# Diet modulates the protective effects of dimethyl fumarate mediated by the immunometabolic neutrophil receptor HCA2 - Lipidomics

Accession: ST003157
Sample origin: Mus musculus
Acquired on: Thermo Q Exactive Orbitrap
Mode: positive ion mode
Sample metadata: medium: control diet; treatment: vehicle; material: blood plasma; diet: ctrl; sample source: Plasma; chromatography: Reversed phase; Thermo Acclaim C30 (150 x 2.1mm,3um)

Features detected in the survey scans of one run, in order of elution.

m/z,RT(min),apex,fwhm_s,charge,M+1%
853.6103,11.35,1.6e6,13,-,-
605.5506,11.41,4.4e6,13,1,45
1619.1762,11.41,4.4e6,19,-,-
1662.1612,11.41,4.3e6,16,1,113
809.0854,11.41,2.9e6,27,1,36
1235.3759,11.41,2.8e6,13,2,97
1599.1124,11.41,2.8e6,13,-,-
1468.8899,11.41,2.3e6,13,1,88
1425.0902,11.41,2.1e6,13,1,89
840.5871,11.41,1.5e6,16,-,-
1213.3767,11.41,1.5e6,13,2,166
753.6122,11.41,1.3e6,48,-,-
794.5690,11.41,1.2e6,16,1,68
1644.1687,11.41,1.2e6,13,-,-
1485.9153,11.41,1.1e6,13,-,-
1490.8712,11.41,9.7e5,13,1,67
799.6049,11.41,9.2e5,13,-,-
1188.8782,11.41,8.3e5,13,-,-
1215.8960,11.41,7.1e5,22,-,-
832.5815,11.46,1.1e7,26,1,61
824.5578,11.46,4.7e6,25,1,57
893.5608,11.46,2.3e6,19,1,48
866.5386,11.46,1.6e6,16,1,45
1640.1265,11.46,1.2e6,9,-,-
749.5067,11.46,1.2e6,19,-,-
831.6385,11.46,1.1e6,16,-,-
611.5415,11.46,8.3e5,12,-,-
828.5973,11.46,8.1e5,9,-,-
891.5935,11.46,6.9e5,15,-,-
870.5975,11.51,3.7e6,15,1,53
1449.0900,11.51,2.9e6,12,1,92
944.5583,11.51,2.5e6,16,1,51
639.4965,11.51,1.7e6,19,1,40
900.5730,11.51,1.6e6,15,1,45
771.6425,11.51,1.3e6,15,-,-
1012.5450,11.51,1.0e6,12,-,-
856.5805,11.51,9.3e5,29,-,-
832.5483,11.51,7.1e5,12,-,-
1206.8879,11.51,5.9e5,29,-,-
1080.5300,11.51,4.3e5,12,-,-
718.5751,11.56,1.2e7,19,1,47
745.6229,11.56,4.0e6,19,1,45
663.4972,11.56,3.9e6,12,1,46
658.5404,11.56,2.5e6,12,1,56
772.5838,11.56,1.8e6,32,1,39
771.5732,11.56,1.6e6,13,-,-
870.6624,11.56,1.2e6,12,-,-
641.5140,11.56,1.2e6,12,-,-
758.6063,11.56,1.1e6,12,-,-
767.6069,11.56,8.8e5,12,-,-
781.5589,11.56,6.1e5,15,-,-
689.5125,11.61,8.9e6,13,1,46
766.5369,11.61,5.7e6,16,1,48
844.6187,11.61,4.9e6,16,1,46
1530.1481,11.61,4.5e6,13,1,88
846.5983,11.61,4.1e6,16,-,-
1475.1063,11.61,4.1e6,13,1,85
665.5129,11.61,2.8e6,16,-,-
835.6664,11.61,2.7e6,16,-,-
884.6154,11.61,2.7e6,16,1,58
1575.1145,11.61,2.6e6,20,-,-
740.5564,11.61,2.3e6,16,1,42
1552.1291,11.61,2.3e6,13,1,96
660.5577,11.61,1.7e6,13,1,49
1442.8736,11.61,1.4e6,13,1,74
1464.8557,11.61,6.4e5,13,-,-
796.5841,11.66,7.8e6,23,-,-
684.5569,11.66,6.5e6,13,1,45
846.6362,11.66,4.3e6,17,1,54
1501.1220,11.66,3.2e6,17,1,96
752.5603,11.66,3.0e6,13,1,48
926.5873,11.66,2.8e6,23,1,56
667.5300,11.66,2.7e6,13,-,-
1601.1240,11.66,2.2e6,13,1,103
766.5731,11.66,1.6e6,17,1,40
874.5725,11.66,1.1e6,14,-,-
864.5736,11.66,1.0e6,35,1,57
744.5903,11.72,1.2e7,20,1,48
1598.2114,11.72,8.8e6,17,1,98
1556.1639,11.72,7.4e6,14,1,96
1620.1926,11.72,6.1e6,20,1,97
1670.2097,11.72,5.9e6,17,1,121
812.5554,11.72,4.9e6,20,-,-
982.6897,11.72,4.8e6,14,1,58
842.6025,11.72,4.0e6,23,1,43
1578.1447,11.72,3.2e6,14,1,94
1632.2322,11.72,2.3e6,17,-,-
1644.1930,11.72,2.2e6,17,1,125
1227.3960,11.72,1.8e6,17,2,122
1795.3012,11.72,1.5e6,11,-,-
1645.6989,11.72,1.1e6,14,-,-
1627.6938,11.72,1.1e6,11,1,92
1656.2310,11.72,1.0e6,14,1,95
1239.3979,11.72,9.2e5,23,-,-
847.0986,11.72,8.6e5,14,-,-
2029.9641,11.72,8.5e5,14,-,-
1688.1792,11.72,8.2e5,20,1,125
829.6766,11.72,7.5e5,17,-,-
1226.8917,11.72,7.1e5,26,-,-
1233.4033,11.72,5.8e5,20,1,66
655.5658,11.72,5.0e5,17,-,-
1588.1647,11.78,6.3e6,13,1,101
1240.4025,11.78,4.2e6,14,2,136
1586.2163,11.78,3.4e6,17,1,101
850.5719,11.78,3.4e6,26,1,69
1608.1983,11.78,2.6e6,23,-,-
1610.1490,11.78,2.4e6,13,1,113
1714.1951,11.78,2.3e6,17,1,103
1646.7081,11.78,2.0e6,14,-,-
1252.4054,11.78,1.8e6,14,2,137
835.0990,11.78,1.5e6,20,-,-
1658.2131,11.78,1.3e6,35,1,121
813.7226,11.78,1.3e6,14,-,-
1639.6757,11.78,1.2e6,13,2,104
1274.3968,11.78,1.2e6,17,2,154
1221.3972,11.78,1.2e6,17,2,122
824.1090,11.78,1.1e6,17,-,-
1654.2166,11.78,1.1e6,17,-,-
1633.7062,11.78,1.1e6,14,2,187
802.5780,11.78,1.0e6,14,-,-
871.6654,11.78,9.9e5,35,-,-
1563.1547,11.78,9.7e5,13,1,119
775.5296,11.78,8.2e5,20,-,-
1617.1879,11.78,8.0e5,17,-,-
1308.3917,11.78,7.2e5,13,2,101
852.6447,11.78,6.6e5,16,-,-
1677.1832,11.78,6.6e5,10,-,-
1261.3871,11.78,6.2e5,10,2,143
1657.6786,11.78,5.6e5,14,-,-
1615.6747,11.78,5.2e5,26,-,-
256.2994,11.78,3.6e5,79,-,-
797.6550,11.84,6.4e6,16,1,53
798.5421,11.84,3.1e6,13,1,46
635.5408,11.84,2.4e6,20,1,46
1629.1924,11.84,1.4e6,16,1,85
1635.2179,11.84,1.4e6,19,-,-
820.5215,11.84,1.2e6,16,-,-
819.6373,11.84,1.1e6,12,-,-
1607.2141,11.84,9.9e5,29,-,-
892.5581,11.84,9.8e5,29,-,-
917.6054,11.84,5.5e5,29,-,-
790.6120,11.89,9.7e6,22,1,50
816.5878,11.89,3.4e6,19,1,46
1532.2016,11.89,1.9e6,16,-,-
970.5739,11.89,1.8e6,31,1,53
1554.1850,11.89,1.8e6,15,1,91
919.5757,11.89,1.4e6,31,1,73
1534.2059,11.89,7.1e5,19,-,-
1604.1899,11.89,4.7e5,9,-,-
742.5735,11.94,1.1e7,21,1,47
613.5562,11.94,2.1e6,15,1,47
1580.2009,11.94,2.0e6,15,1,91
1558.2145,11.94,1.9e6,15,1,90
1038.5615,11.94,1.1e6,31,1,48
764.6181,11.94,1.0e6,15,1,58
829.6035,11.94,7.5e5,19,-,-
1194.3922,11.94,7.2e5,12,2,137
1106.5501,11.94,6.9e5,31,-,-
1612.2365,11.94,5.8e5,15,1,109
872.6527,11.99,2.2e6,18,1,54
1636.2285,11.99,1.4e6,32,1,93
1570.2157,11.99,5.9e5,12,-,-
1568.1954,11.99,5.2e5,12,-,-
810.5655,11.99,4.8e5,23,-,-
1247.4061,11.99,4.4e5,12,-,-
1492.2056,11.99,3.8e5,9,1,58
1514.1866,11.99,3.6e5,15,-,-
887.6311,11.99,2.7e5,17,-,-
914.5865,12.04,3.2e6,16,1,48
771.6391,12.04,1.3e6,14,-,-
836.5750,12.04,1.1e6,19,1,66
754.5745,12.04,1.1e6,12,-,-
1468.8926,12.04,8.3e5,14,1,91
982.5735,12.04,6.3e5,16,1,40
862.5735,12.04,6.1e5,11,-,-
1592.1942,12.04,4.9e5,19,-,-
1490.8725,12.04,4.4e5,14,1,97
1661.2173,12.04,4.0e5,15,-,-
894.6356,12.04,3.9e5,14,-,-
747.5403,12.04,3.9e5,17,-,-
1052.5752,12.04,3.3e5,16,-,-
840.5971,12.04,3.3e5,12,2,113
746.6973,12.04,2.9e5,16,-,-
853.5674,12.04,2.7e5,19,-,-
563.4653,12.09,7.9e5,10,1,42
904.5563,12.09,5.2e5,14,1,51
900.5716,12.09,5.2e5,26,-,-
827.6646,12.09,5.0e5,14,1,68
931.5784,12.09,3.6e5,17,-,-
1050.5636,12.09,3.2e5,17,-,-
972.5448,12.09,3.0e5,17,1,82
709.5158,12.09,2.3e5,19,-,-
931.6988,12.09,2.1e5,13,-,-
804.5915,12.14,5.4e5,19,1,54
732.5542,12.14,3.0e5,17,-,-
653.5507,12.14,2.4e5,10,-,-
634.5415,12.17,2.0e6,14,1,43
686.5729,12.17,1.4e6,14,1,43
794.5712,12.17,1.0e6,17,1,57
617.5149,12.17,9.7e5,10,1,45
